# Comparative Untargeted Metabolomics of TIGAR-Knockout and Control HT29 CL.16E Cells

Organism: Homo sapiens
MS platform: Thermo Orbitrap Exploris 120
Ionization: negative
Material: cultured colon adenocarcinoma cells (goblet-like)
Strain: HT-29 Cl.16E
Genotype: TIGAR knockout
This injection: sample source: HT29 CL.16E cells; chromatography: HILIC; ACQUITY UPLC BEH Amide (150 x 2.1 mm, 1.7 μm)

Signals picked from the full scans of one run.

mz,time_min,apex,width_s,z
84.454,5.61,2.3e6,2,-
638.031,5.61,1.4e6,3,1
95.340,5.61,5.6e5,2,-
84.565,5.61,4.6e5,2,-
174.947,5.62,5.0e6,6,-
196.976,5.62,1.9e6,1,-
98.974,5.62,1.6e6,7,-
198.983,5.62,1.2e6,8,-
586.854,5.62,5.5e5,2,-
236.903,5.62,5.7e6,8,-
254.913,5.62,4.1e6,8,-
334.880,5.62,4.0e6,7,1
412.869,5.62,8.6e5,5,1
488.877,5.62,8.3e5,5,-
259.022,5.63,5.6e6,2,1
278.950,5.63,3.4e6,6,-
121.041,5.63,1.9e6,6,-
390.900,5.63,1.8e6,5,-
356.999,5.63,1.3e6,2,-
316.869,5.63,6.6e5,3,-
203.082,5.63,5.8e5,4,-
609.129,5.63,1.6e6,2,1
512.823,5.64,5.5e6,6,-
184.986,5.64,2.6e6,3,-
164.955,5.64,2.4e6,1,-
610.800,5.64,9.4e5,6,-
182.970,5.64,4.9e5,2,-
196.895,5.64,5.3e6,2,-
198.033,5.64,2.0e6,8,-
523.999,5.65,1.2e6,2,-
533.036,5.65,1.0e6,2,-
435.059,5.65,2.9e6,2,1
648.003,5.65,2.7e6,2,-
346.055,5.65,8.3e5,4,-
745.980,5.65,4.7e5,2,-
198.033,5.66,1.8e6,2,-
474.031,5.66,1.4e6,1,-
572.008,5.66,1.1e6,1,-
1003.082,5.66,7.2e5,2,-
669.985,5.66,7.0e5,2,-
888.116,5.66,5.4e5,2,-
119.017,5.66,5.2e6,5,-
272.089,5.66,4.0e6,4,1
905.106,5.66,1.6e6,2,1
320.056,5.66,8.4e5,3,-
790.139,5.66,7.4e5,2,1
781.102,5.66,7.3e5,2,1
709.152,5.67,4.9e6,2,1
152.996,5.67,3.6e6,2,-
168.043,5.67,3.0e6,1,-
807.129,5.67,2.9e6,2,1
692.162,5.67,2.5e6,2,1
292.072,5.67,6.6e5,3,-
213.017,5.67,5.6e5,3,-
299.101,5.67,5.9e6,3,1
226.049,5.67,3.9e6,3,1
594.185,5.67,2.1e6,2,1
432.049,5.67,9.5e5,2,-
832.302,5.67,7.1e5,2,1
512.016,5.67,6.5e5,2,-
164.955,5.68,2.5e6,2,-
513.198,5.68,2.1e6,2,1
302.101,5.68,1.6e6,2,-
868.278,5.68,1.4e6,2,1
442.125,5.68,1.2e6,2,-
683.125,5.68,9.3e5,3,-
966.254,5.68,9.2e5,2,1
85.029,5.68,7.3e5,3,-
780.225,5.68,6.6e5,2,-
575.199,5.68,5.9e5,2,-
949.264,5.68,4.6e5,2,-
836.130,5.68,3.2e6,2,1
113.024,5.68,1.5e6,2,-
175.025,5.68,9.8e5,2,-
181.027,5.68,8.2e5,3,-
417.561,5.68,8.1e5,2,2
76.970,5.69,5.3e6,5,-
152.996,5.69,3.3e6,1,-
323.029,5.69,1.4e6,2,-
289.033,5.69,7.0e5,6,-
934.107,5.69,5.8e5,2,1
839.221,5.69,5.7e5,2,1
682.248,5.69,5.0e5,2,-
425.146,5.69,4.7e6,2,1
290.555,5.69,2.5e6,2,2
266.020,5.69,1.1e6,4,-
523.123,5.69,6.8e5,2,-
698.986,5.69,6.0e5,2,-
289.010,5.69,5.5e5,2,-
225.052,5.69,5.4e5,3,-
243.062,5.69,4.8e5,2,-
601.009,5.69,1.5e6,2,1
192.988,5.69,7.2e5,4,-
338.049,5.69,5.1e5,2,-
112.961,5.70,1.9e6,10,-
445.053,5.70,8.2e5,2,-
198.033,5.70,2.1e6,3,-
352.093,5.70,5.2e5,3,-
96.960,5.71,1.9e6,1,-
307.115,5.71,9.8e5,5,-
